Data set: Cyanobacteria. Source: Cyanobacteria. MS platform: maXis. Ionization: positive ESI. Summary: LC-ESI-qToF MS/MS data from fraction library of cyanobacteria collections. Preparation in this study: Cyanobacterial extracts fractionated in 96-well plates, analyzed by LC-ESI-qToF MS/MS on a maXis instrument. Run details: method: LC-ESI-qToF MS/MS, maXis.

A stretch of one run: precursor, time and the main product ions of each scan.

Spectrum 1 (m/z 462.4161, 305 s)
309.1848 100
247.0848 87
323.1294 85
325.1695 71
354.1133 69
253.0602 66
421.1644 65
211.0546 60
301.0432 60
172.9161 59
416.1525 59
219.1173 57
307.1537 53
460.2562 53
279.0535 52
270.1639 51
402.9727 51
267.0820 49
306.0944 49
229.0596 48
339.1986 48
459.2684 48

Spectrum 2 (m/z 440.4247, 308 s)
408.2307 100
409.2296 48
410.2300 23
381.2065 18
251.1957 15
185.0376 15
247.0820 14
224.1982 13
149.0587 13
202.0625 13
184.0526 12
325.1703 12
140.0518 12
411.2307 11
393.2162 10
267.2157 10
122.0692 9
410.3322 9
103.0544 9
149.1367 9
372.2461 9
107.0825 8

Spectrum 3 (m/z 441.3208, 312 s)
410.2237 100
408.2318 75
409.2323 72
199.1447 67
153.0503 61
406.7214 53
289.0816 50
185.0325 49
217.0786 48
420.2107 45
421.1756 45
166.0599 44
394.4277 44
123.9387 43
265.0737 43
345.7543 43
420.2392 42
249.0757 41
361.1943 41
419.1468 41
121.0631 40
224.9620 40

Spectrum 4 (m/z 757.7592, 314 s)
441.1491 100
678.2597 94
442.1509 87
679.4314 69
226.9491 57
229.0784 55
243.0951 53
389.1696 53
171.1133 52
341.0088 52
315.9384 51
604.2789 51
477.8678 50
400.9911 49
369.2085 48
753.5482 48
421.1125 47
431.1597 47
487.9907 46
337.2162 44
418.9919 44
613.1894 44

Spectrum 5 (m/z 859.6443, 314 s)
441.1502 100
442.1562 31
443.1534 14
711.2740 7
441.2708 6
817.1841 6
297.0937 6
441.2249 6
771.5101 6
331.7937 5
458.5367 5
285.1402 5
579.2787 5
766.0206 5
589.1381 5
458.1149 5
443.2354 5
444.1639 5
439.1667 5
471.2962 5
302.1810 4
361.8548 4

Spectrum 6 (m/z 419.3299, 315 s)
321.1687 100
235.0956 73
219.0957 37
322.1699 34
309.2024 31
259.1317 23
253.1038 20
417.2182 20
236.0987 19
149.0211 19
371.1865 17
303.1538 17
398.2149 17
220.0963 12
351.1099 11
319.2186 10
349.0590 10
217.0873 9
144.0895 9
351.7707 9
198.0679 8
291.1144 8

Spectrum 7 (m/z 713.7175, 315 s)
442.1493 100
384.8521 60
608.0907 55
493.0590 51
197.0806 47
443.6862 46
291.1831 45
315.1856 45
416.0890 45
50.0130 44
298.1786 44
463.1331 43
401.2224 42
445.3097 41
339.1961 40
498.5530 40
662.9357 40
553.1302 39
660.1055 39
347.1581 38
382.2339 38
541.1221 38

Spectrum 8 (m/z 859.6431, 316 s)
441.1508 100
442.1543 27
443.1584 13
133.9834 5
606.4627 5
557.2374 4
247.0857 4
444.1609 4
226.9482 4
303.9513 4
242.9339 4
463.2530 4
735.3217 4
214.0724 4
503.1175 4
759.9200 4
406.2522 4
712.0175 4
296.9978 4
373.1727 4
472.1349 4
670.0093 4

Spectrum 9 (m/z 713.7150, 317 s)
441.1501 100
442.1530 33
331.1823 23
503.1007 23
352.3090 22
378.2183 22
309.1359 21
402.2642 21
621.3580 20
593.2230 20
377.1277 19
421.6978 19
437.2101 19
335.2213 19
357.1961 19
368.1282 19
589.1734 19
627.0752 19
463.2540 19
578.0404 19
711.8809 19
364.0355 17

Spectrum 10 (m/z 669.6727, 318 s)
442.1507 100
441.1544 93
591.9688 68
312.1522 65
212.0660 61
621.0510 61
201.0989 60
641.3672 59
384.1664 57
444.2073 57
214.1167 56
304.1464 55
534.5155 55
609.3099 55
563.1684 53
249.1582 52
313.1761 52
355.1497 52
357.1533 52
370.9170 52
602.1110 52
295.2249 51

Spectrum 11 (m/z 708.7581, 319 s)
441.1513 100
349.1566 33
335.1888 31
442.1486 24
613.1175 20
658.8452 20
314.1417 19
706.3918 18
219.0981 17
369.1600 17
399.2053 17
308.1328 17
587.0699 17
149.0670 16
567.2415 16
691.4448 16
563.2628 16
627.4644 16
661.3612 16
193.0515 15
217.0793 15
296.1487 15

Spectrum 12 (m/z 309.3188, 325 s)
179.0662 100
207.0991 84
149.0940 23
208.1009 18
180.0703 17
275.2000 13
307.2219 11
291.1867 10
232.0587 9
111.0457 9
167.8321 8
245.0704 8
226.7545 8
230.9658 7
289.2117 7
140.0630 7
279.2253 7
283.1718 7
252.2083 7
265.1949 7
291.1573 7
199.8061 7

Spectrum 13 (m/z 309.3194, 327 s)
207.0970 100
179.0678 45
208.1014 16
149.0919 12
251.2015 8
166.0557 8
307.2079 8
181.0681 7
281.1174 7
221.0943 7
282.1894 6
213.0936 6
276.1055 6
191.1369 6
196.1025 6
152.0436 6
182.0494 6
166.0913 6
205.1947 6
140.0655 6
209.0953 6
192.0746 5

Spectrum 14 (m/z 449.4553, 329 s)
373.1636 100
369.2112 76
431.2826 74
111.0420 72
449.4541 71
335.1864 68
177.0212 63
407.2260 63
427.2259 62
358.2139 60
422.2515 59
147.1255 57
372.2033 57
424.1550 57
371.1445 56
190.9536 54
211.0625 54
282.1194 54
414.1943 53
288.1878 51
321.1684 51

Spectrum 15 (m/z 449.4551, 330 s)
347.0714 100
388.2386 93
313.1350 90
189.1298 85
141.0800 82
185.0798 82
350.3599 82
178.9857 80
366.9854 80
408.9786 80
444.0832 80
243.1248 79
353.2374 79
388.9874 79
234.9478 77
274.0168 77
380.7589 77
235.1400 74
243.9383 72
236.8150 70
251.0914 70
278.9001 70

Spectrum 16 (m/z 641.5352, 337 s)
349.1988 100
350.2061 20
581.2759 13
524.4771 10
355.1441 9
581.3160 9
594.1962 9
313.2165 8
274.1324 8
236.9223 8
464.0622 7
495.2657 7
337.1789 7
343.2277 7
357.1870 7
571.0944 7
620.1520 7
228.1026 7
469.2850 7
449.1948 6
601.1428 6
321.2366 6

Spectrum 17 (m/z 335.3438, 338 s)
206.1273 100
135.0775 17
333.1996 12
139.1348 10
319.2567 9
191.0697 9
166.0974 9
205.1194 9
222.1227 9
109.1048 9
238.1830 8
259.1964 8
207.1327 8
333.1532 8
153.0863 8
234.1618 8
275.2075 8
333.2515 8
107.0836 8
204.1107 8
235.1287 8
147.1160 7

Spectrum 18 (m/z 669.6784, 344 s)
357.1988 100
349.1948 82
350.1973 44
358.2092 27
269.1094 20
360.2200 18
359.2139 17
335.2321 16
339.1906 15
257.1305 14
229.0822 13
257.1050 13
340.2727 12
119.0877 12
218.0809 12
342.1597 12
288.6979 11
249.1746 11
347.9763 11
209.0925 11
299.1982 11
346.9822 10

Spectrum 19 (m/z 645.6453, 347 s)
335.2185 100
207.0978 27
336.2216 14
317.2066 9
247.1246 6
208.1022 6
195.0983 5
206.1290 4
333.1750 4
337.2467 3
351.1873 3
408.1789 2
517.2859 2
318.2122 2
248.1301 2
135.0761 2
247.1606 2
337.2199 2
352.1916 2
331.1894 2
237.0635 2
319.2263 2

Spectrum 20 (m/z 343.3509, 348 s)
341.2047 100
325.2139 62
229.0753 42
266.1558 39
295.1867 37
249.1458 36
161.1315 30
211.0626 25
326.2117 25
93.0704 24
177.1264 22
147.0798 21
267.1559 21
295.2195 21
333.1680 21
186.0938 20
121.1006 19
151.0396 19
265.1472 19
280.1946 19
287.2532 19
155.1061 19

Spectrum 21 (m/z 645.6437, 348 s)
335.2187 100
207.0988 40
336.2206 25
351.1924 9
247.1308 9
317.2078 8
349.1966 7
208.1024 6
195.1021 6
317.1695 6
331.1842 5
337.2277 5
369.1905 5
155.1091 4
229.0803 4
207.1252 4
244.0473 4
206.9662 4
221.1451 4
259.0806 4
332.1880 4
313.1389 4

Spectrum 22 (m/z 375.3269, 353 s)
359.1267 100
317.1159 69
318.1168 46
313.1224 44
315.1357 42
302.0927 36
360.1294 26
274.0981 25
298.0980 22
316.1390 18
341.1215 18
331.1348 17
288.1123 16
299.1053 15
270.1023 13
246.0997 12
203.0854 11
269.0912 11
285.0930 11
239.0755 11
255.0800 10
283.1097 9

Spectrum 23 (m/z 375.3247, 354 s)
317.1139 100
359.1250 84
315.1363 38
360.1281 27
313.1216 27
302.0927 25
270.1027 23
298.0977 20
331.1340 18
274.0958 15
373.2263 13
318.1152 12
245.0926 11
314.1250 11
341.1240 11
301.1228 10
125.0964 9
269.0958 8
183.0146 8
199.1966 8
300.1122 8
292.1604 8

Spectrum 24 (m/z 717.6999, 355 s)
381.1996 100
343.2218 47
363.1893 35
381.2405 18
341.2102 16
297.0751 15
250.9463 15
364.1888 15
344.2228 14
623.7687 14
715.3626 13
200.1498 13
257.1913 12
353.2374 12
607.1479 12
327.2281 12
710.9182 12
297.1472 11
263.1772 11
446.1150 11
226.0632 11
322.2507 11

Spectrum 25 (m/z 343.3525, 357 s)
341.2085 100
325.2124 34
341.0571 11
249.1545 10
281.1845 9
151.8525 9
271.0965 7
291.0188 7
313.1387 7
248.0925 7
302.0380 7
311.0963 7
105.0833 6
267.2032 6
205.1225 6
241.2328 6
304.1616 6
333.1776 6
263.1258 6
339.1765 6
225.0741 6
303.2253 6

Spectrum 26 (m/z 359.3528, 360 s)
230.1261 100
271.1290 82
231.1326 26
229.0809 23
341.2065 21
135.0811 19
339.1874 18
153.0528 17
156.1390 17
272.1348 17
231.0950 16
176.1196 16
247.1539 14
357.2561 14
357.2024 13
186.1045 12
99.0787 12
191.0667 12
260.9000 12
326.0688 12
313.2125 12
186.0312 12

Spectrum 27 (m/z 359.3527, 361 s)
271.1286 100
230.1249 49
231.0967 33
357.1959 29
190.0933 25
341.2066 21
229.0813 17
219.0977 17
176.1183 17
342.2105 14
175.1088 13
189.0845 11
317.1215 11
301.2163 11
301.1257 9
156.1342 9
218.0870 9
176.1470 9
268.0743 8
321.2184 8
192.1079 8
220.9349 8

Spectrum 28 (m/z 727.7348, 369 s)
285.2399 100
549.4839 99
725.5129 93
339.2888 92
343.1436 52
469.2749 46
301.1461 46
685.6426 45
554.0042 43
724.4575 43
439.9370 41
641.9689 40
349.2394 38
691.6006 37
319.2346 37
548.8815 37
372.1530 36
153.0611 35
336.2251 35
430.3157 35
549.5303 35
226.9570 34

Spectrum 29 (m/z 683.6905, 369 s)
343.1487 100
344.1548 37
345.2325 32
451.0624 28
369.0808 28
231.0930 27
640.7092 27
228.9262 24
269.1437 24
335.1194 23
457.2025 23
232.0954 23
371.1566 23
483.9536 23
214.1144 22
328.1667 21
348.2138 21
497.4679 21
515.2930 21
175.1042 21
318.2541 21
375.1859 21

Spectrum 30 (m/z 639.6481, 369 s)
343.1480 100
119.0833 61
341.2277 57
295.1027 54
261.1023 53
185.0904 50
511.0244 50
637.4420 49
333.2036 48
575.7532 48
161.0958 47
273.2167 46
620.4926 46
305.1337 45
319.2240 45
344.1561 45
345.2497 45
607.2504 45
302.1379 44
218.1690 43
406.2745 43
411.2389 43

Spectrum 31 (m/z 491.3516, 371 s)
179.1534 100
248.0985 95
371.0592 83
375.2421 80
433.3055 80
413.1945 78
264.1465 77
449.1720 77
453.3264 77
434.2379 75
452.2721 75
317.1123 73
357.1724 73
376.1870 73
401.1532 73
433.7115 73
226.9466 72
235.0636 72
247.0434 72
263.1062 72
381.1899 72
439.0195 72

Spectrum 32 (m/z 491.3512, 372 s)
335.1355 100
330.7712 95
447.6506 93
117.0167 91
135.1176 89
342.0814 87
397.7294 87
435.2174 87
221.1094 85
203.9996 84
357.1720 84
174.9386 82
450.2435 82
473.3192 82
337.2243 80
239.0896 78
189.1600 76
179.1429 75
443.1613 75
177.1642 73
347.9915 73
347.0864 71

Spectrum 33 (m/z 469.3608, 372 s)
383.1097 100
149.0213 84
235.0946 43
217.0849 32
297.0365 30
384.1146 26
236.0951 15
199.0730 15
303.1588 12
298.0340 11
150.0271 10
359.2158 7
151.0224 7
133.0278 6
253.1058 6
281.0344 6
164.9833 6
218.0838 6
90.9459 6
377.2301 6
400.9981 5
275.1248 5

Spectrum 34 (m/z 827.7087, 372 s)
491.1646 100
509.1768 63
361.2311 34
492.1716 29
510.1827 22
359.2194 15
363.2182 9
493.1736 9
191.0681 8
331.2227 7
362.2391 7
360.2208 7
341.2082 7
511.1818 7
389.2353 6
172.1129 6
321.1649 5
804.3006 5
371.0143 5
492.3690 5
159.0367 5
361.1198 5

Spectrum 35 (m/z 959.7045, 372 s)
491.1665 100
509.1768 65
492.1696 31
510.1795 12
493.1724 8
511.1827 5
495.2027 4
512.1818 3
509.4923 3
465.9583 3
791.9278 2
241.0814 2
491.2926 2
258.2648 2
425.9725 2
459.3074 2
828.1539 2
532.1879 2
233.0394 2
341.1914 2
550.1431 2
373.2368 2

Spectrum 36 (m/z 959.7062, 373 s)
491.1677 100
509.1786 66
492.1720 28
510.1824 14
493.1740 4
511.1796 3
495.1971 3
494.1779 2
532.1910 1
488.2933 1

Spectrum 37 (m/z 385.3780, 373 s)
383.2067 100
181.0564 12
242.9264 12
335.1940 12
115.0555 11
289.1497 11
188.0752 10
353.2528 10
240.1154 10
124.0083 10
153.0466 10
130.0679 10
327.1418 10
367.1864 10
156.0919 9
350.8148 9
165.1214 9
323.1723 9
383.1471 9
130.9954 8
307.0873 8
343.1792 8

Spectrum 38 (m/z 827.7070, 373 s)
491.1663 100
509.1763 64
359.2183 47
361.2336 40
492.1722 36
363.2123 29
510.1809 20
363.2487 17
191.0650 10
362.2364 9
493.1710 7
360.2162 5
364.2155 5
491.2352 4
331.2312 4
495.1791 4
494.1649 3
360.2591 3
275.1975 3
397.0592 3
491.1117 3
366.3837 3

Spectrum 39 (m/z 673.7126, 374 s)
359.2174 100
337.2346 36
191.0661 26
360.2209 21
338.2379 10
341.2072 9
361.2321 7
363.2136 6
357.1718 6
192.0694 6
231.0978 4
235.1258 4
353.2041 4
258.1101 3
257.1072 3
209.0813 3
194.1265 3
245.1061 3
319.2186 3
219.0962 3
342.2092 3
671.2798 3

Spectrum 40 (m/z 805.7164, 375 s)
491.1668 100
509.1784 57
492.1724 34
510.1816 18
337.2343 15
493.1714 8
235.1286 5
338.2372 4
511.1885 3
363.2177 3
343.1492 2
149.0934 2
333.2036 2
236.1372 1
345.2760 1
338.2043 1
239.1327 1
471.2263 1
199.1546 1
319.2102 1
330.0081 1
359.2279 1

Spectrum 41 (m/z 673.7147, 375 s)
359.2181 100
191.0667 44
337.2325 33
341.2064 15
360.2225 14
363.2141 13
361.2330 11
257.1059 9
235.1294 6
364.2179 5
357.1656 5
231.0968 5
338.2402 4
187.0640 4
190.0952 4
213.0459 4
335.1881 4
232.1426 4
339.1855 3
342.2114 3
192.0702 3
339.1610 3

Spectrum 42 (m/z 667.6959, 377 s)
257.1053 100
239.0946 88
353.1982 58
335.1877 49
371.2096 31
275.1135 30
357.1669 26
354.2050 22
439.2359 21
276.1204 18
258.1104 17
240.0959 16
191.0676 16
363.2174 15
307.1950 14
535.3214 14
255.0828 14
337.2403 14
234.1645 12
195.0720 12
372.2062 12
621.1672 12

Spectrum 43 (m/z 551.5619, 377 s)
549.4929 100
303.1454 93
236.1540 70
225.0740 65
491.1566 65
549.2376 59
305.1756 58
164.0669 55
265.1630 54
135.0088 53
297.1368 53
357.1826 53
186.0963 52
337.2371 52
440.1293 52
137.0558 49
253.0722 49
239.0955 48
516.2740 48
184.1011 46
395.1776 46
183.0792 45

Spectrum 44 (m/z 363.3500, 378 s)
232.1415 100
361.2362 55
315.1963 30
235.1273 28
275.1601 21
231.1272 20
274.1932 19
261.1473 19
273.1475 19
233.1413 17
343.2188 17
135.0759 16
279.2422 16
353.1922 15
239.1055 15
276.2675 14
335.2115 14
175.1489 13
107.0813 13
264.1346 13
287.3099 12
217.1122 12

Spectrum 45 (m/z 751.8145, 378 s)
469.2769 100
523.3273 69
385.2367 62
495.2942 45
731.4098 41
338.2385 40
474.3885 39
364.2228 38
437.1950 38
471.2812 38
309.1125 37
436.1929 37
470.2782 37
386.2373 36
473.3116 36
716.3075 36
285.1789 35
285.2461 35
361.1685 35
189.2281 34
223.1554 34
335.1860 33

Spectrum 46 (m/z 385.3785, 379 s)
323.1969 100
383.2081 80
286.1845 57
324.2023 56
366.2041 46
295.1984 45
169.1030 43
300.1627 43
249.1526 42
131.0430 38
260.0904 37
299.1810 37
315.1627 37
281.9889 36
131.0612 35
145.8249 35
235.1245 35
185.0988 34
219.0987 34
234.0061 34
235.1642 34
383.1308 34

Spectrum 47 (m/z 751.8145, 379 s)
285.2442 100
137.1326 86
469.2738 85
495.2932 82
526.3459 54
364.2131 52
207.0889 50
443.2487 50
285.2730 49
363.1936 47
363.2324 47
498.3027 47
366.1546 46
375.1841 46
413.1689 46
440.3002 46
470.2752 46
605.2759 46
313.2721 44
361.2290 44
371.2094 43
377.2335 43

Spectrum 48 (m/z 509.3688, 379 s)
507.3280 100
507.2602 18
491.1650 16
506.2641 14
421.2069 8
492.1686 8
493.1988 7
171.1117 7
171.0616 6
243.1214 6
142.0530 6
315.1627 6
132.0907 6
259.1735 6
296.9960 6
164.1025 5
474.3105 5
136.0697 5
210.0113 5
319.2204 5
422.2141 5
216.0580 5

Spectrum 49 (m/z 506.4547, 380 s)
421.2179 100
451.3245 64
159.1143 53
241.0749 49
428.6827 49
199.0928 47
278.1526 47
406.0660 47
335.1861 46
164.1101 45
349.2283 45
500.4504 45
200.0962 43
258.1110 41
325.0166 40
347.0971 40
394.7898 40
503.3346 40
358.0215 38
396.1906 38
477.2532 38
492.1712 38

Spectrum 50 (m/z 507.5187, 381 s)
491.1674 100
142.0570 60
359.2106 55
160.1275 54
397.2294 54
249.1089 52
155.0469 51
105.0710 48
185.0798 47
355.6950 47
356.2281 47
372.2109 47
439.1406 47
492.1763 46
192.1023 44
195.0341 44
249.1340 44
320.2280 43
341.7869 43
230.1112 41
298.2424 41
367.1700 41

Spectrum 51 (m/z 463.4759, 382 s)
219.0931 100
377.1978 84
242.9717 66
208.9913 41
134.0965 39
179.0002 37
261.2088 36
391.2086 34
180.0122 30
378.1971 28
111.9519 27
149.1380 26
303.0902 26
353.1946 26
206.9969 25
140.1410 25
395.8902 25
95.9330 24
309.6940 24
211.0552 23
229.1946 23
324.1879 23

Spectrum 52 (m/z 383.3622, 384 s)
323.1968 100
324.2019 21
341.2085 12
342.2133 10
173.0167 8
161.0935 5
159.1170 5
301.2174 4
134.9234 4
247.1844 4
261.0544 4
214.1089 4
213.0736 4
145.1003 3
241.1617 3
324.2516 3
231.1750 3
299.1883 3
151.0713 3
169.0955 3
215.1730 3
172.0581 3

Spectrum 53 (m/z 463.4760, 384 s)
323.1992 100
134.0973 40
383.2184 35
244.9660 33
324.1978 29
377.1904 26
325.1928 25
243.9763 24
355.3351 24
461.8269 22
145.0236 21
223.0696 20
252.0510 20
364.2158 20
403.2846 20
440.1881 20
207.0978 20
297.2537 20
450.1802 20
127.0312 20
208.1328 20
275.1182 20

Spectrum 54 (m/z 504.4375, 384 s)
353.1965 100
393.1887 95
357.1920 90
421.2373 86
119.0813 84
359.2167 84
192.1107 81
303.2254 80
391.3267 71
410.9571 71
229.0740 70
187.1103 68
319.2205 68
119.0531 66
187.1434 66
245.1021 66
321.9500 66
328.8344 66
232.0957 65
167.0009 63
282.1831 63
161.1440 62

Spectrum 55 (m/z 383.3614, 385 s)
323.1972 100
324.2012 25
341.2053 14
173.0161 10
342.2129 6
325.2052 5
381.2019 4
219.0988 3
365.2107 3
133.0984 2
301.2150 2
366.2090 2
259.1300 2
280.1447 2
363.1945 2
255.1630 2
255.2075 2
222.9272 2
381.2606 2
326.2135 2
151.0715 2
273.2178 2

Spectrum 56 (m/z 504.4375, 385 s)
274.0370 100
333.0410 100
446.9651 90
229.0743 88
485.3664 88
267.0624 80
283.1770 80
181.1194 78
141.1157 75
439.3873 75
479.4871 75
155.1091 69
355.2042 69
470.2727 69
115.1217 68
217.1362 68
427.2060 68
275.0558 66
447.2344 66
476.0641 66
160.8765 64
353.1894 64

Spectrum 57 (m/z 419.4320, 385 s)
375.1752 100
381.2140 86
265.1084 83
279.0574 83
357.1641 83
123.0795 81
225.0833 81
255.2107 81
259.1421 78
360.2114 78
359.8998 75
380.8294 73
383.2096 73
246.1128 72
273.2174 72
307.0770 72
255.0879 70
360.1679 70
169.0103 67
186.1346 67
373.1527 67
377.2043 67

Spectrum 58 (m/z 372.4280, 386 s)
122.0987 100
276.1988 72
357.1732 67
249.1187 59
344.1939 59
353.1370 58
293.2059 57
339.8552 56
123.0985 55
183.1280 55
230.1266 53
258.1866 52
229.0713 51
304.2418 51
299.1645 49
292.8789 48
259.8408 47
260.2034 47
219.0728 46
151.0005 45
199.0734 45
281.0580 45

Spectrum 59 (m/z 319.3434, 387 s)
303.2309 100
153.1281 65
199.1493 64
285.2201 63
109.1021 57
301.2159 52
204.1819 49
304.2294 46
205.1213 38
95.0931 36
219.0994 36
117.0707 35
189.0974 35
165.1651 33
270.1771 33
69.9771 32
134.1066 32
223.0997 32
265.2033 32
110.9710 31
147.1161 31
175.1468 31

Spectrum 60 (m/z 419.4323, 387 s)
341.2006 100
331.1483 99
337.2303 76
280.0551 68
375.1906 67
232.0567 63
344.1535 60
258.1566 59
405.2697 59
382.4546 57
139.1114 56
165.1242 56
307.1575 56
157.1006 55
215.0537 54
359.0437 54
386.6845 54
414.1345 54
293.1292 52
299.2783 52
385.2401 52
395.2197 52
